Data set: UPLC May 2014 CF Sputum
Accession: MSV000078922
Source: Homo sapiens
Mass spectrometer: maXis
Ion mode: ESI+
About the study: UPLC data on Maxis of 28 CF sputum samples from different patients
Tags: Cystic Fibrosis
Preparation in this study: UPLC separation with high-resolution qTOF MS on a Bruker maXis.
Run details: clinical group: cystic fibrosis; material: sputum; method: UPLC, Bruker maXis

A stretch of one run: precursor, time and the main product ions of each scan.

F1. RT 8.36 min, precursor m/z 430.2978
108.0868 743 / 110.0658 688 / 131.0026 945 / 146.0432 783 / 158.9762 851 / 186.0240 729 / 203.0708 688 / 318.1668 999 / 394.9973 729 / 409.0140 675

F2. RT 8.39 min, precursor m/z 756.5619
117.0769 89 / 184.0733 999 / 184.1061 98 / 186.0793 105 / 220.1060 102 / 348.1670 85 / 397.2693 87 / 692.9410 93 / 695.4829 124 / 756.5573 116

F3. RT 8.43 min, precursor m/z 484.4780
189.0138 97 / 200.2024 174 / 228.2319 999 / 246.2432 130 / 255.2309 135 / 256.2673 166 / 283.2625 810 / 284.2684 182 / 301.2101 120 / 312.2985 133

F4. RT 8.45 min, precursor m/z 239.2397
105.0694 306 / 112.0272 999 / 115.0165 418 / 130.9897 459 / 131.0056 408 / 131.9975 387 / 132.9954 408 / 135.0487 449 / 135.0996 560 / 168.0656 550

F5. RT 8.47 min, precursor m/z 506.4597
176.0776 183 / 200.1988 386 / 228.2296 999 / 229.2363 345 / 301.2204 168 / 321.2024 262 / 333.1690 315 / 340.2288 180 / 347.2886 165 / 506.4590 524

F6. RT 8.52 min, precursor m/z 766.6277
184.0711 257 / 220.1644 328 / 221.1743 999 / 236.1668 367 / 250.1765 933 / 251.1868 244 / 266.1712 264 / 294.1645 354 / 408.3147 219 / 409.2982 232

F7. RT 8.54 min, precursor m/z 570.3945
131.0018 502 / 176.9894 346 / 285.2985 547 / 322.1647 396 / 392.2988 364 / 451.4907 358 / 509.3226 484 / 527.3441 999 / 528.3685 440 / 529.3606 918

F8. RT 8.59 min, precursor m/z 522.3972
111.1177 150 / 111.1387 170 / 155.0052 196 / 171.0586 202 / 195.0992 285 / 207.1002 170 / 247.1032 170 / 350.3730 999 / 351.3786 202 / 391.1952 153

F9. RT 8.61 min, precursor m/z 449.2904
193.0730 509 / 321.2070 490 / 333.2852 472 / 373.3117 481 / 375.3391 509 / 381.2954 684 / 446.9145 509 / 447.2586 500 / 447.2943 999 / 447.3879 620

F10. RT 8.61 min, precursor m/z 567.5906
177.9984 137 / 207.9854 126 / 226.9476 115 / 284.2959 999 / 285.3002 240 / 509.3511 117 / 527.3462 436 / 528.3458 160 / 564.3682 139 / 564.3984 180

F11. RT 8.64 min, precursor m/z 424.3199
123.0397 275 / 130.9987 265 / 137.0571 202 / 183.0609 212 / 243.0285 205 / 245.1535 331 / 378.2877 999 / 378.7883 529 / 385.2408 258 / 415.2687 258

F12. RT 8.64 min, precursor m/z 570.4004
145.9947 166 / 158.9587 185 / 176.9914 481 / 226.9534 215 / 391.3228 191 / 413.2635 179 / 481.2426 400 / 510.3359 233 / 527.3478 999 / 528.3381 279

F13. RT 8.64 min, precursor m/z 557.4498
246.2255 324 / 256.2474 364 / 313.1261 370 / 375.7396 351 / 378.2982 715 / 378.7910 999 / 499.3083 496 / 554.3596 457 / 554.4066 337 / 555.3354 761

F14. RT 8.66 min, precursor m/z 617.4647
235.1357 631 / 277.1356 631 / 361.1453 654 / 385.1989 597 / 465.3392 873 / 526.5096 643 / 546.3949 586 / 614.3780 597 / 615.4197 999 / 617.4635 941

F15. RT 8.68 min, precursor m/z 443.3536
115.0462 383 / 137.1455 408 / 181.0486 458 / 181.0765 483 / 319.9428 433 / 371.1898 408 / 377.1901 691 / 389.2328 408 / 441.3486 999 / 443.3526 791

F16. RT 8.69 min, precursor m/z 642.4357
140.0623 717 / 167.0281 675 / 188.0998 745 / 259.1487 886 / 274.2764 774 / 283.1660 830 / 293.1838 999 / 375.2655 802 / 395.2184 731 / 639.3280 717

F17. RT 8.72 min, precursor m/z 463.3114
105.0712 454 / 123.0408 586 / 124.8481 446 / 163.1168 537 / 274.2003 462 / 351.1707 999 / 362.2642 429 / 375.2729 487 / 403.2672 446 / 445.3496 586

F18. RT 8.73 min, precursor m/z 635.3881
144.9733 491 / 158.9715 491 / 226.9479 999 / 246.9058 464 / 271.1665 482 / 573.6605 464 / 632.4076 789 / 632.4412 578 / 633.4018 693 / 633.4786 596

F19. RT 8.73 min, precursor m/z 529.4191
138.0584 630 / 171.0581 999 / 225.0741 717 / 246.9996 652 / 247.0215 597 / 273.1740 597 / 347.2546 565 / 385.2455 684 / 436.7615 565 / 443.2723 576

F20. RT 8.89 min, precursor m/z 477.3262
152.1098 242 / 153.0553 818 / 172.1147 519 / 252.1070 251 / 365.1908 999 / 366.1981 286 / 374.3222 246 / 426.2910 268 / 475.3738 251 / 475.4052 378

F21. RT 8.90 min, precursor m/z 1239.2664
366.0663 340 / 366.1339 999 / 367.1514 503 / 368.1465 370 / 614.3774 296 / 662.5206 303 / 692.2969 377 / 800.7454 281 / 1227.7831 340 / 1229.7589 281

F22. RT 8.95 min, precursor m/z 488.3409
133.0825 999 / 188.1101 753 / 195.0952 839 / 279.1687 695 / 308.9113 709 / 337.0674 738 / 349.1067 709 / 350.2780 666 / 401.3498 666 / 417.4743 680

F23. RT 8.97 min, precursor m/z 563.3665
197.0795 594 / 198.0919 236 / 209.0774 206 / 391.2097 287 / 449.2589 240 / 500.3698 402 / 503.3344 297 / 560.3827 999 / 561.3959 536 / 561.4540 361

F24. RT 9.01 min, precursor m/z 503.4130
111.0020 307 / 141.0734 291 / 347.2135 296 / 393.2298 291 / 415.3851 999 / 419.3236 291 / 446.3206 291 / 447.3294 285 / 485.3926 390 / 501.2930 456

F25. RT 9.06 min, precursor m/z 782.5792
184.0728 999 / 185.0750 178 / 393.2396 233 / 393.2944 463 / 394.2914 204 / 413.2680 698 / 414.2736 178 / 415.2646 188 / 596.4705 285 / 782.5699 241

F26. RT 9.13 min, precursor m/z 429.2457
156.9145 381 / 158.9632 999 / 163.1959 366 / 181.0749 427 / 182.9911 397 / 226.9585 458 / 227.9511 389 / 261.1149 374 / 323.3524 389 / 337.3085 374

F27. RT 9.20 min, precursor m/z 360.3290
172.0770 383 / 184.0754 999 / 195.0952 333 / 211.0853 333 / 235.1276 353 / 237.1412 464 / 303.1616 504 / 313.2003 404 / 335.1100 363 / 342.2087 464

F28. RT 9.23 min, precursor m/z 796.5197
226.9489 204 / 403.3123 240 / 407.2104 213 / 407.3202 225 / 413.2647 918 / 414.2641 252 / 669.4412 225 / 728.5181 999 / 729.5191 216 / 730.5020 228

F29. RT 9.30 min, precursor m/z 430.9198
52.9419 57 / 123.0617 50 / 158.9639 73 / 226.9489 128 / 279.1508 64 / 391.2820 999 / 392.2850 171 / 429.2938 59 / 429.3289 55 / 429.3609 49

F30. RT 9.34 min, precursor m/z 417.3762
111.0422 171 / 145.9711 186 / 184.8867 190 / 262.2339 171 / 296.1876 164 / 329.2460 175 / 332.2076 216 / 363.1735 171 / 401.3732 175 / 417.3701 999
